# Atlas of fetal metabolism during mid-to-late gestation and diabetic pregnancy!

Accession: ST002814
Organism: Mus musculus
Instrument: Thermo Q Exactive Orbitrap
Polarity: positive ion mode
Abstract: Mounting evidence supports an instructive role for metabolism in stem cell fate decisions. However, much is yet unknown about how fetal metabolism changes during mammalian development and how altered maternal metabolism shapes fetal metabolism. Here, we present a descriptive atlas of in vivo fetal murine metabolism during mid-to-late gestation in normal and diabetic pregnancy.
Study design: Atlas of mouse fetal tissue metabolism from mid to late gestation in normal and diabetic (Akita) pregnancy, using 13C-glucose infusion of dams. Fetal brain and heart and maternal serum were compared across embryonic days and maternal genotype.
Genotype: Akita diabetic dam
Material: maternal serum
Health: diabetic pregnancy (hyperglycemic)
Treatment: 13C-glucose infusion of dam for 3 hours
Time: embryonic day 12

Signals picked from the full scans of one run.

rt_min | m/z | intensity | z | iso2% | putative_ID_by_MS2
1.42 | 504.3220 | 2.3e7 | 1 | 5 |
1.42 | 263.6834 | 1.3e6 | - | - |
1.42 | 292.1910 | 1.2e6 | - | - |
1.42 | 363.2361 | 8.0e5 | - | - |
1.42 | 487.2949 | 7.2e5 | - | - |
1.47 | 654.3295 | 2.1e7 | 1 | 7 |
1.47 | 256.8495 | 4.0e6 | 3 | - |
1.47 | 389.2522 | 2.8e6 | 3 | - |
1.47 | 904.5875 | 2.7e6 | 1 | 16 |
1.47 | 294.8598 | 2.6e6 | 3 | - |
1.47 | 351.2418 | 2.5e6 | 3 | - |
1.47 | 637.3010 | 1.5e6 | - | - |
1.47 | 638.3347 | 1.3e6 | 1 | - |
1.47 | 334.4775 | 1.2e6 | - | - |
1.47 | 72.7027 | 1.2e6 | - | - |
1.47 | 445.6341 | 1.2e6 | 3 | - |
1.47 | 290.1880 | 1.0e6 | 3 | - |
1.47 | 327.3357 | 8.9e5 | - | - |
1.47 | 672.3397 | 7.2e5 | 1 | - |
1.47 | 801.5495 | 7.1e5 | - | - |
1.47 | 495.3387 | 7.0e5 | 2 | - |
1.47 | 350.2055 | 6.3e5 | - | - |
1.47 | 483.6449 | 6.0e5 | 3 | - |
1.52 | 758.5664 | 1.9e7 | 1 | 25 | PC 34:2, C42H80NO8P [M+H]+
1.52 | 806.5662 | 1.8e7 | 1 | 21 | PC 38:6, C46H80NO8P [M+H]+
1.52 | 782.5663 | 1.0e7 | 1 | 24 |
1.52 | 810.5976 | 9.0e6 | 1 | 15 | PC 38:4, C46H84NO8P [M+H]+
1.52 | 834.5974 | 8.7e6 | 1 | 17 |
1.52 | 708.4864 | 8.0e6 | 1 | 10 |
1.52 | 384.7705 | 5.5e6 | 2 | - |
1.52 | 918.5737 | 5.3e6 | 1 | 21 |
1.52 | 752.5125 | 5.1e6 | 1 | 12 |
1.52 | 338.3403 | 4.4e6 | 1 | - |
1.52 | 768.5660 | 2.9e6 | 1 | - |
1.52 | 441.7861 | 2.8e6 | 2 | - |
1.52 | 840.5640 | 1.9e6 | 1 | - |
1.52 | 451.3126 | 1.6e6 | 2 | - |
1.52 | 293.1897 | 1.5e6 | - | - |
1.52 | 429.2994 | 1.4e6 | - | - |
1.52 | 526.3587 | 1.3e6 | 2 | - |
1.52 | 756.5509 | 1.1e6 | 1 | - |
1.52 | 473.3261 | 1.1e6 | 2 | - |
1.52 | 89.6178 | 9.6e5 | - | - |
1.52 | 583.3743 | 9.4e5 | 2 | - |
1.52 | 300.6992 | 8.9e5 | - | - |
1.52 | 780.5502 | 8.0e5 | - | - |
1.52 | 91.2865 | 7.6e5 | - | - |
1.52 | 832.5818 | 7.2e5 | 1 | - |
1.52 | 86.9511 | 5.4e5 | - | - |
1.52 | 84.3960 | 5.3e5 | - | - |
1.52 | 540.4238 | 5.3e5 | - | - |
1.52 | 667.9472 | 4.9e5 | - | - |
1.52 | 322.1927 | 4.9e5 | - | - |
1.52 | 90.0657 | 4.6e5 | - | - |
1.56 | 576.4084 | 1.6e7 | 1 | 9 |
1.56 | 620.4344 | 1.5e7 | 1 | 9 | C32H62NO10+
1.56 | 532.3826 | 1.5e7 | 1 | 7 |
1.56 | 664.4604 | 1.2e7 | 1 | 7 | C34H66NO11+
1.56 | 488.3564 | 1.2e7 | 1 | 6 |
1.56 | 786.5977 | 7.0e6 | 1 | 13 |
1.56 | 591.5799 | 6.9e6 | 1 | - |
1.56 | 400.3043 | 6.6e6 | 1 | - |
1.56 | 619.6110 | 5.6e6 | 1 | 14 |
1.56 | 310.3091 | 5.4e6 | 1 | - |
1.56 | 282.4004 | 4.9e6 | 1 | - |
1.56 | 796.5387 | 3.4e6 | 1 | 15 |
1.56 | 466.1738 | 2.6e6 | 1 | - |
1.56 | 563.1916 | 2.6e6 | 2 | - |
1.56 | 599.3889 | 1.2e6 | 1 | - |
1.56 | 593.5951 | 1.1e6 | 1 | - |
1.56 | 434.7786 | 1.1e6 | 2 | - |
1.56 | 84.2845 | 9.6e5 | - | - |
1.56 | 884.5914 | 8.0e5 | - | - |
1.56 | 341.3149 | 7.3e5 | - | - |
1.56 | 83.0848 | 7.0e5 | - | - |
1.56 | 73.8283 | 6.6e5 | - | - |
1.56 | 561.8809 | 6.6e5 | - | - |
1.56 | 325.3200 | 6.1e5 | - | - |
1.56 | 766.5502 | 5.9e5 | - | - |
1.56 | 916.5572 | 5.8e5 | 1 | - |
1.56 | 71.0849 | 5.2e5 | - | - |
1.56 | 468.1895 | 5.2e5 | - | - |
1.56 | 392.7677 | 4.8e5 | - | - |
1.56 | 563.7345 | 4.7e5 | - | - |
1.56 | 463.7812 | 4.7e5 | 2 | - |
1.56 | 504.3459 | 4.6e5 | - | - |
1.56 | 383.7622 | 4.4e5 | - | - |
1.56 | 577.5639 | 4.4e5 | - | - |
1.56 | 336.3250 | 4.3e5 | - | - |
1.61 | 563.5488 | 5.2e8 | 1 | 8 |
1.61 | 566.5690 | 1.2e7 | 1 | 3 |
1.61 | 444.3303 | 1.0e7 | 1 | 4 |
1.61 | 282.3294 | 6.4e6 | 1 | - |
1.61 | 282.2940 | 6.0e6 | 1 | - |
1.61 | 282.2229 | 4.9e6 | 1 | - |
1.61 | 356.2780 | 2.5e6 | 1 | - |
1.61 | 70.5687 | 1.7e6 | - | - |
1.61 | 282.1573 | 1.6e6 | - | - |
1.61 | 282.3032 | 1.3e6 | - | - |
1.61 | 170.1170 | 1.2e6 | - | - |
1.61 | 280.2083 | 1.1e6 | - | - |
1.61 | 140.8854 | 1.1e6 | - | - |
1.61 | 564.6966 | 1.1e6 | - | - |
1.61 | 564.9034 | 9.8e5 | - | - |
1.61 | 347.2892 | 9.3e5 | - | - |
1.61 | 313.1420 | 8.2e5 | - | - |
1.61 | 198.1846 | 8.1e5 | - | - |
1.61 | 611.5331 | 8.1e5 | 1 | - |
1.61 | 362.7574 | 8.0e5 | 2 | - |
1.61 | 617.5958 | 7.5e5 | - | - |
1.61 | 72.0440 | 7.2e5 | - | - |
1.61 | 585.3732 | 6.8e5 | - | - |
1.61 | 563.2080 | 6.3e5 | - | - |
1.61 | 561.3805 | 5.2e5 | - | - |
1.61 | 561.6758 | 5.2e5 | - | - |
1.61 | 226.2157 | 5.1e5 | - | - |
1.61 | 279.1584 | 4.6e5 | - | - |
1.61 | 539.3633 | 4.3e5 | - | - |
1.65 | 282.2778 | 9.1e8 | 1 | 2 |
1.65 | 280.2626 | 2.4e8 | 1 | 2 |
1.65 | 561.5334 | 1.1e8 | 1 | - |
1.65 | 299.3044 | 4.7e7 | 1 | 2 | C18H39N2O+
1.65 | 297.2888 | 2.8e7 | 1 | - |
1.65 | 284.2934 | 1.7e7 | 1 | 2 |
1.65 | 298.2729 | 1.5e7 | 1 | - |
1.65 | 559.5179 | 8.3e6 | 1 | - |
1.65 | 535.5180 | 5.9e6 | 1 | - |
1.65 | 265.2515 | 4.7e6 | 1 | - |
1.65 | 563.9018 | 2.4e6 | 2 | - |
1.65 | 245.2255 | 1.8e6 | - | - |
1.65 | 563.1850 | 1.7e6 | 1 | - |
1.65 | 387.1913 | 1.6e6 | 1 | 52 |
1.65 | 563.4154 | 1.5e6 | - | - |
1.65 | 589.5641 | 8.6e5 | 1 | - |
1.65 | 156.1378 | 8.5e5 | - | - |
1.65 | 429.8010 | 7.4e5 | - | - |
1.65 | 730.4168 | 6.6e5 | - | - |
1.65 | 540.5516 | 6.2e5 | - | - |
1.65 | 70.0650 | 6.1e5 | - | - |
1.65 | 293.6912 | 5.0e5 | - | - |
1.65 | 153.0904 | 5.0e5 | - | - |
1.65 | 141.1364 | 4.6e5 | - | - |
1.65 | 781.5541 | 4.5e5 | - | - |
1.65 | 247.2318 | 4.4e5 | - | - |
1.65 | 576.3703 | 4.4e5 | - | - |
1.70 | 404.2053 | 6.3e7 | 1 | 4 | C22H30NO6+
1.70 | 537.5335 | 5.7e7 | 1 | 6 | C34H69N2O2+
1.70 | 256.2625 | 3.9e7 | 1 | 1 |
1.70 | 387.1787 | 1.8e7 | 1 | 5 |
1.70 | 296.2572 | 1.1e7 | 1 | 4 |
1.70 | 278.2470 | 1.1e7 | 1 | 13 |
1.70 | 263.2360 | 8.2e6 | 1 | 7 | C18H31O+
1.70 | 243.1821 | 6.6e6 | 2 | - |
1.70 | 282.1500 | 5.7e6 | 1 | - |
1.70 | 282.2297 | 5.6e6 | 1 | - |
1.70 | 294.2416 | 4.1e6 | 1 | - |
1.70 | 228.2314 | 2.9e6 | 1 | - |
1.70 | 485.3567 | 2.0e6 | 1 | - |
1.70 | 511.5183 | 1.8e6 | - | - |
1.70 | 280.2142 | 1.5e6 | - | - |
1.70 | 282.3438 | 1.4e6 | - | - |
1.70 | 280.1363 | 1.4e6 | - | - |
1.70 | 310.2362 | 1.2e6 | - | - |
1.70 | 282.2523 | 1.2e6 | - | - |
1.70 | 267.1214 | 1.1e6 | - | - |
1.70 | 316.2107 | 1.1e6 | - | - |
1.70 | 282.3167 | 9.2e5 | - | - |
1.70 | 270.2417 | 9.2e5 | - | - |
1.70 | 418.1844 | 8.4e5 | - | - |
1.70 | 323.3044 | 7.8e5 | - | - |
1.70 | 184.1689 | 7.3e5 | - | - |
1.70 | 703.5721 | 7.2e5 | - | - |
1.70 | 212.2002 | 7.1e5 | - | - |
1.70 | 526.2906 | 6.8e5 | - | - |
1.70 | 121.0636 | 6.6e5 | - | - |
1.70 | 273.2890 | 6.5e5 | - | - |
1.70 | 416.2262 | 5.4e5 | - | - |
1.70 | 210.1846 | 4.6e5 | - | - |
1.74 | 419.1685 | 7.0e6 | 1 | - | C22H27O8+
1.74 | 568.3374 | 4.6e6 | 1 | 9 |
1.74 | 436.1949 | 4.5e6 | 1 | - |
1.74 | 283.1165 | 4.3e6 | 1 | - |
1.74 | 522.3548 | 3.7e6 | - | - |
1.74 | 420.2000 | 3.6e6 | 1 | - |
1.74 | 509.5020 | 3.6e6 | 1 | - |
1.74 | 316.2833 | 2.5e6 | 1 | - |
1.74 | 403.1738 | 2.4e6 | 1 | - |
1.74 | 312.2518 | 2.0e6 | 1 | - |
1.74 | 314.2677 | 1.8e6 | 1 | - |
1.74 | 247.2411 | 1.7e6 | 1 | - |
1.74 | 668.4493 | 1.3e6 | 1 | - |
1.74 | 292.2259 | 8.8e5 | - | - |
1.74 | 119.0482 | 7.7e5 | - | - |
1.74 | 272.1846 | 7.7e5 | - | - |
1.74 | 328.2469 | 7.7e5 | - | - |
1.74 | 142.1221 | 7.6e5 | - | - |
1.74 | 228.1949 | 7.1e5 | - | - |
1.74 | 502.2911 | 6.3e5 | - | - |
1.74 | 254.2470 | 5.6e5 | - | - |
1.74 | 91.2854 | 5.4e5 | - | - |
